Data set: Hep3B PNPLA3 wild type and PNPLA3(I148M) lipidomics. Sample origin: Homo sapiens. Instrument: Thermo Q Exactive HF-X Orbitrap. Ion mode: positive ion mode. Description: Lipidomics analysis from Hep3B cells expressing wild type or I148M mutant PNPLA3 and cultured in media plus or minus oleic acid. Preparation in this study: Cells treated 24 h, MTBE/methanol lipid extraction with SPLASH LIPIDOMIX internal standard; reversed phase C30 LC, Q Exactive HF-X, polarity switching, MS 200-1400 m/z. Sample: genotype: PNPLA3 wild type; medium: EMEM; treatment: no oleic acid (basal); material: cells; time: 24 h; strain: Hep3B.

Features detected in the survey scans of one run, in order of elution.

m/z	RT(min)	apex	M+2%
229.6743	1.21	9.6e5	-
353.0784	1.21	8.3e5	-
313.3212	1.22	4.6e6	2
288.2896	1.22	2.7e6	-
343.2954	1.22	2.6e6	-
240.2322	1.22	9.7e5	-
244.2061	1.27	4.8e6	-
272.2584	1.27	7.8e5	-
250.1590	1.37	1.0e6	-
306.2638	1.38	3.9e6	2
230.2479	1.38	1.8e6	-
304.2999	1.40	7.4e6	2
387.1913	1.43	7.3e5	-
433.1777	1.43	5.5e5	28
388.2117	1.45	4.6e6	4
360.1804	1.48	3.1e6	4
343.1540	1.48	2.1e6	4
381.1098	1.48	9.0e5	-
310.2353	1.48	8.3e5	85
264.1747	1.51	1.6e6	-
280.2635	1.53	6.0e5	-
298.2740	1.54	6.3e5	-
267.1720	1.56	3.8e6	-
371.3268	1.60	7.2e5	-
324.2169	1.62	2.5e6	-
323.1966	1.64	5.6e5	-
279.1591	1.65	5.2e6	2
317.1150	1.65	7.6e5	9
316.3211	1.65	6.1e5	-
579.2929	1.65	5.7e5	9
378.3213	1.65	5.7e5	-
301.1410	1.67	3.6e6	-
342.1676	1.67	8.4e5	-
468.3087	1.73	4.7e6	4
568.3400	1.76	1.1e6	7
468.3895	1.78	9.5e5	-
732.5469	1.78	6.0e5	-
548.3462	1.78	5.8e5	-
512.4159	1.80	1.3e6	7
526.2932	1.80	8.6e5	-
592.3727	1.80	5.4e5	11
556.4420	1.81	1.4e6	7
544.3400	1.86	1.9e6	7
494.3242	1.88	6.0e6	5
332.3311	1.88	1.7e6	-
452.2772	1.88	5.3e5	-
502.2929	1.89	1.5e6	5
520.3399	1.91	1.2e6	-
282.2791	1.99	5.3e6	2
300.2897	1.99	5.0e6	2
482.3243	2.08	2.3e6	5
316.2846	2.08	1.0e6	-
546.4002	2.08	5.6e5	-
326.3781	2.10	1.2e6	-
502.3739	2.12	5.3e5	-
790.5887	2.13	6.1e5	-
330.3366	2.15	6.9e5	-
746.5622	2.19	9.3e5	-
339.2894	2.19	9.1e5	-
702.5361	2.21	1.2e6	-
508.3399	2.23	1.1e6	6
302.3053	2.23	1.1e6	-
546.3556	2.32	5.5e5	-
438.3789	2.41	1.1e6	-
571.4610	2.41	8.1e5	-
482.4051	2.44	1.8e6	-
688.5204	2.44	1.1e6	12
350.3263	2.46	7.9e5	-
644.4943	2.47	1.6e6	10
400.3419	2.49	5.2e6	3
600.4680	2.50	2.4e6	8
311.2556	2.52	6.3e5	-
556.4418	2.53	2.9e6	7
496.3824	2.53	1.1e6	-
493.1219	2.55	7.3e5	-
499.5887	2.55	7.1e5	-
394.3526	2.55	6.7e5	-
534.2951	2.56	7.8e5	-
512.4157	2.58	3.4e6	6
313.2735	2.59	8.9e5	-
275.2775	2.59	6.6e5	-
468.3894	2.61	3.1e6	-
628.4994	2.61	1.3e6	-
672.5255	2.61	1.2e6	-
476.2747	2.61	8.8e5	-
424.3630	2.64	2.3e6	34
584.4732	2.64	1.4e6	13
407.3363	2.65	6.1e5	-
541.4504	2.65	5.7e5	-
469.3135	2.67	3.3e6	5
363.3103	2.67	1.1e6	-
716.5517	2.67	8.8e5	-
545.3403	2.67	6.6e5	-
380.3369	2.69	1.9e6	-
550.3749	2.69	6.0e5	-
492.3891	2.69	6.0e5	-
532.9798	2.70	7.4e5	-
525.8572	2.70	6.9e5	-
544.3372	2.72	2.0e6	-
567.3556	2.72	6.3e5	-
529.3617	2.73	1.1e6	-
319.2841	2.73	5.3e5	-
594.3767	2.75	1.5e6	8
360.3623	2.75	1.1e6	-
486.3460	2.75	1.0e6	-
509.3345	2.75	8.4e5	-
336.3106	2.75	7.8e5	-
681.3429	2.75	6.4e5	-
346.3331	2.75	6.3e5	-
290.2689	2.75	5.5e5	-
760.5784	2.76	6.6e5	-
650.4385	2.86	7.5e5	9
420.3321	2.86	5.5e5	-
654.3322	2.89	1.6e6	8
637.3055	2.89	1.5e6	8
480.3451	3.00	1.5e6	-
408.2932	3.13	4.5e6	4
470.2151	3.13	1.9e6	45
622.4081	3.13	8.6e5	9
482.3610	3.15	1.7e6	5
636.4237	3.15	5.4e5	10
510.3558	3.18	6.1e6	5
468.3087	3.24	7.0e5	-
358.3680	3.24	6.4e5	-
666.4343	3.29	6.6e5	12
536.3713	3.30	8.7e5	6
554.1763	3.41	1.3e6	34
371.1013	3.41	7.5e5	18
716.5521	3.66	1.0e6	8
672.5258	3.72	1.6e6	8
628.4996	3.77	2.1e6	11
428.3731	3.79	1.1e6	-
650.4392	3.82	5.3e6	8
584.4734	3.83	2.9e6	9
540.4471	3.89	3.6e6	8
524.4081	3.93	1.1e6	-
496.4209	3.96	3.8e6	5
520.8788	3.96	7.3e5	-
527.8984	3.96	7.1e5	-
676.4548	3.98	1.4e6	-
562.3268	3.98	9.3e5	-
530.3794	3.98	5.3e5	-
379.2817	3.99	1.2e6	-
504.3062	4.01	1.4e6	-
352.2456	4.01	6.6e5	-
452.3945	4.03	2.3e6	-
341.3051	4.03	1.1e6	-
707.3917	4.03	7.3e5	-
246.2428	4.03	5.8e5	-
685.4102	4.03	5.5e5	-
550.3868	4.06	5.0e6	6
408.3683	4.09	1.7e6	-
391.3415	4.09	8.8e5	-
508.3401	4.10	8.3e5	-
364.3421	4.17	6.3e5	-
430.3641	4.47	6.0e6	3
226.1802	4.47	3.0e6	-
408.3085	4.47	2.9e6	4
431.3846	4.47	2.7e6	4
209.1537	4.47	1.3e6	-
244.1908	4.47	9.1e5	-
459.3793	4.47	7.6e5	-
270.2428	4.47	6.2e5	-
208.1697	4.47	5.6e5	-
228.1959	4.48	3.7e6	-
538.3870	4.48	1.1e6	-
424.2824	4.48	9.4e5	-
250.1778	4.48	7.3e5	-
445.3998	4.48	6.6e5	-
508.3765	4.69	8.7e5	-
466.3294	4.77	5.5e5	-
678.4705	4.80	8.2e5	11
628.1949	4.86	1.6e6	35
510.3920	4.89	1.2e6	-
538.3869	4.91	2.4e6	5
430.3641	4.94	3.5e6	3
228.1959	4.94	3.3e6	-
244.1908	4.94	1.8e6	3
431.3845	4.94	1.6e6	4
408.3084	4.94	1.4e6	4
226.1802	4.94	1.1e6	-
424.2823	4.94	5.8e5	-
459.3793	4.94	5.4e5	-
209.1537	4.96	6.2e5	-
250.1778	4.96	5.7e5	-
746.6645	5.09	1.6e6	-
429.2105	5.33	1.8e6	9
424.2550	5.33	6.2e5	-
352.2457	5.42	5.5e5	-
747.6817	5.47	9.0e5	-
760.6957	5.47	5.7e5	-
745.6567	5.48	5.2e6	-
739.5732	5.48	5.8e5	16
725.6878	5.50	8.2e5	-
435.3215	5.59	5.1e6	-
678.4703	5.59	5.5e5	-
436.3416	5.70	7.2e6	5
464.3369	5.70	3.0e6	-
209.0808	5.70	1.9e6	-
436.3250	5.70	1.4e6	-
